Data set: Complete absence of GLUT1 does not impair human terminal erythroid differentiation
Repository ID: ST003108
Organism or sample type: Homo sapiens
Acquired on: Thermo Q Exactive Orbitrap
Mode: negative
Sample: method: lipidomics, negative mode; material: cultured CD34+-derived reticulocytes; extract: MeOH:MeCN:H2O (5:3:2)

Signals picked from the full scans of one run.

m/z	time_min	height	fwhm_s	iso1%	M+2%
291.1603	1.36	6.0e4	4	19	-
267.1967	1.36	3.6e4	3	-	-
349.2021	1.36	2.2e4	2	-	-
229.1805	1.36	1.7e4	23	-	-
207.1021	1.37	2.6e4	3	-	-
394.9758	1.37	2.2e4	2	-	-
315.1968	1.37	1.9e4	3	-	-
251.1650	1.37	1.6e4	22	-	-
182.9495	1.37	1.0e4	10	-	-
241.1191	1.37	8.9e3	2	-	-
190.0990	1.38	1.6e5	3	14	-
343.1402	1.38	2.7e4	3	-	-
862.4573	1.38	2.6e4	2	-	-
239.1650	1.38	1.9e4	16	-	-
183.0038	1.38	1.4e4	21	-	-
295.1088	1.38	1.5e5	2	16	-
199.1154	1.38	1.4e5	2	-	-
203.0287	1.38	3.9e4	58	-	-
228.1600	1.38	2.9e4	62	-	-
215.1647	1.38	2.8e4	9	-	-
376.0757	1.38	2.4e4	3	-	-
229.1441	1.38	1.7e4	24	-	-
201.0152	1.38	1.4e4	24	-	-
235.9638	1.38	1.2e4	14	-	-
251.1400	1.38	9.6e3	5	-	-
255.1965	1.39	1.8e5	5	16	-
411.2388	1.39	7.3e4	3	33	-
241.1806	1.39	7.0e4	24	-	-
283.1105	1.39	5.8e4	2	-	-
208.9496	1.39	3.9e4	46	-	-
311.0886	1.39	3.8e4	7	-	-
182.9205	1.39	1.9e4	24	-	-
182.0087	1.39	1.7e4	26	-	-
167.1067	1.39	1.3e4	3	-	-
192.9807	1.39	1.2e4	21	-	-
162.0186	1.39	1.1e4	14	-	-
218.0059	1.40	1.0e5	60	-	-
201.1126	1.40	2.8e4	64	-	-
333.2074	1.40	1.6e4	12	-	-
237.1494	1.40	1.1e4	4	-	-
177.0912	1.41	1.7e5	3	-	-
371.2439	1.41	1.5e4	4	-	-
251.1287	1.41	1.1e4	4	-	-
139.0752	1.41	1.0e4	10	-	-
697.1776	1.41	5.9e4	1	-	-
417.1918	1.41	3.1e4	10	-	-
219.9770	1.41	1.9e4	21	-	-
366.2647	1.41	1.8e4	4	-	-
271.2279	1.41	1.6e4	22	-	-
395.2437	1.41	1.5e4	13	-	-
157.0498	1.41	1.2e4	3	-	-
182.1178	1.41	1.1e4	3	-	-
148.9690	1.41	9.7e3	5	-	-
877.1267	1.41	8.8e3	3	-	-
202.0258	1.42	2.0e5	112	-	-
203.0738	1.42	6.3e4	3	-	-
273.1531	1.42	4.6e4	2	24	-
539.3380	1.42	4.1e4	2	-	-
235.9687	1.42	2.8e4	5	-	-
743.1396	1.42	2.4e4	27	-	-
227.0217	1.42	2.4e4	2	-	-
299.0264	1.42	1.7e4	15	-	-
445.1865	1.42	1.7e4	7	-	-
201.0346	1.42	1.3e4	4	-	-
221.0815	1.42	1.3e4	16	-	-
231.1429	1.42	1.3e4	13	-	-
1159.1661	1.42	1.1e4	8	-	-
412.9664	1.42	2.0e5	2	-	-
306.0765	1.42	9.4e4	3	-	-
846.4219	1.42	8.1e4	4	46	-
271.9406	1.42	2.4e4	25	-	-
243.9529	1.42	2.0e4	18	-	-
168.9884	1.42	1.8e4	10	-	-
248.5815	1.42	1.7e4	7	-	-
181.1226	1.42	1.7e4	21	-	-
168.0656	1.42	1.7e4	23	-	-
270.2521	1.42	1.5e4	20	-	-
230.9769	1.42	1.3e4	10	-	-
267.1603	1.42	1.2e4	3	-	-
242.1395	1.42	1.2e4	7	-	-
269.1759	1.42	1.1e4	3	-	-
199.0789	1.43	8.0e4	2	-	-
247.1005	1.43	3.6e4	2	-	-
380.1747	1.43	3.4e4	2	-	-
633.3105	1.43	3.4e4	2	-	-
353.1556	1.43	2.4e4	2	-	-
367.1761	1.44	4.1e4	2	-	-
228.9789	1.44	2.5e4	15	-	-
201.0171	1.44	1.5e4	22	-	-
255.1602	1.44	1.3e4	13	-	-
226.1194	1.44	1.2e4	11	-	-
471.2597	1.45	7.8e4	3	25	-
474.2342	1.45	4.6e4	2	-	-
237.9731	1.45	1.8e4	11	-	-
298.0464	1.45	1.5e4	8	-	-
216.8799	1.45	1.3e4	7	-	-
253.1808	1.46	5.2e4	4	-	-
359.0147	1.46	2.0e4	22	-	-
744.1402	1.46	1.7e4	23	-	-
371.0659	1.46	1.6e4	24	-	-
377.9853	1.46	1.5e4	21	-	-
876.1464	1.46	1.3e4	19	-	-
376.9874	1.46	1.2e4	19	-	-
367.2124	1.46	1.9e5	3	21	-
209.9484	1.46	5.3e4	11	-	-
323.1864	1.46	5.2e4	2	-	-
436.2058	1.46	4.2e4	24	-	-
312.2262	1.46	3.8e4	2	-	-
180.9226	1.46	2.9e4	24	-	-
257.1757	1.46	1.9e4	20	-	-
257.2119	1.46	1.9e4	4	-	-
305.1975	1.46	1.6e4	11	-	-
477.2492	1.47	1.7e5	5	-	-
230.1394	1.47	1.0e5	64	-	-
170.1177	1.47	6.4e4	62	-	-
219.0067	1.47	2.4e4	27	-	-
166.0863	1.48	1.3e5	197	-	-
156.9798	1.50	1.9e5	4	-	-
191.1067	1.51	2.0e5	5	-	-
381.1653	1.53	1.7e5	5	-	-
236.1050	1.53	1.5e5	6	-	-
345.1679	1.53	1.4e5	5	-	-
211.1082	1.53	9.1e4	101	-	-
154.0862	1.53	9.0e4	194	-	-
217.0388	1.53	8.6e4	71	-	-
439.3173	1.56	1.2e5	2	-	-
380.2803	1.56	1.3e5	2	25	-
267.1137	1.56	1.2e5	2	19	-
325.1189	1.56	6.2e4	2	-	-
144.1099	1.56	5.6e4	61	-	-
168.1020	1.56	3.9e4	105	-	-
162.8923	1.56	3.0e4	11	-	-
193.0862	1.56	2.5e4	12	-	-
159.8927	1.56	2.2e4	8	-	-
271.1191	1.56	1.4e4	4	-	-
205.0863	1.56	1.4e4	4	-	-
236.9767	1.57	1.5e5	95	-	-
237.0912	1.57	6.3e4	18	-	-
263.1652	1.57	5.3e4	3	-	-
317.1785	1.57	3.4e4	4	-	-
179.0817	1.57	2.7e4	54	-	-
164.0203	1.57	2.6e4	8	-	-
198.1129	1.57	2.4e4	59	-	-
426.0219	1.57	2.3e4	14	-	-
179.0552	1.57	2.2e4	15	-	-
248.1403	1.57	2.1e4	46	-	-
175.9615	1.57	1.7e4	36	-	-
208.1085	1.57	1.7e4	8	-	-
234.1246	1.57	1.6e4	8	-	-
162.0186	1.57	1.3e4	2	-	-
192.9807	1.57	1.2e4	7	-	-
192.0770	1.57	1.1e4	3	-	-
150.0661	1.58	6.3e4	64	-	-
203.0288	1.58	4.1e4	32	-	-
157.0346	1.58	3.7e4	31	-	-
125.0707	1.58	3.4e4	38	-	-
139.0865	1.58	2.9e4	62	-	-
311.0885	1.58	2.4e4	6	-	-
225.1241	1.58	2.2e4	56	-	-
131.0701	1.58	2.2e4	61	-	-
794.3839	1.58	2.2e4	2	-	-
148.0504	1.58	2.2e4	9	-	-
204.0257	1.58	2.0e4	41	-	-
262.1558	1.58	1.7e4	6	-	-
140.0816	1.58	1.6e4	3	-	-
204.9032	1.58	1.5e4	6	-	-
177.8590	1.58	1.5e4	7	-	-
309.2075	1.58	1.3e4	3	-	-
160.9344	1.58	3.7e4	10	-	-
195.1383	1.58	3.2e4	34	-	-
299.2223	1.58	3.0e4	3	-	-
337.2025	1.58	2.4e4	2	-	-
793.3794	1.58	2.4e4	4	-	-
135.8935	1.58	2.3e4	12	-	-
187.1332	1.58	2.1e4	53	-	-
128.0340	1.58	2.1e4	49	-	-
224.1402	1.58	2.0e4	8	-	-
174.9537	1.58	1.9e4	8	-	-
142.0498	1.58	1.6e4	32	-	-
183.0766	1.58	1.6e4	7	-	-
131.0601	1.58	1.6e4	4	-	-
238.1555	1.58	1.5e4	2	-	-
270.2525	1.58	1.4e4	7	-	-
145.0970	1.58	1.4e4	7	-	-
172.1050	1.58	1.4e4	4	-	-
133.0394	1.58	1.4e4	6	-	-
283.0284	1.59	3.1e4	67	-	-
135.0551	1.59	2.0e4	21	-	-
373.0451	1.59	2.0e4	3	-	-
1028.1574	1.59	2.0e4	3	-	-
273.1499	1.59	1.8e4	2	-	-
370.9225	1.59	1.6e4	5	-	-
251.1651	1.59	1.6e4	7	-	-
230.9770	1.59	1.6e4	3	-	-
299.0438	1.59	1.4e4	5	-	-
243.1598	1.59	1.3e4	4	-	-
320.2229	1.60	1.1e5	2	-	-
253.1420	1.60	8.0e4	3	-	-
241.1807	1.60	7.4e4	20	-	-
190.0978	1.60	4.0e4	9	-	-
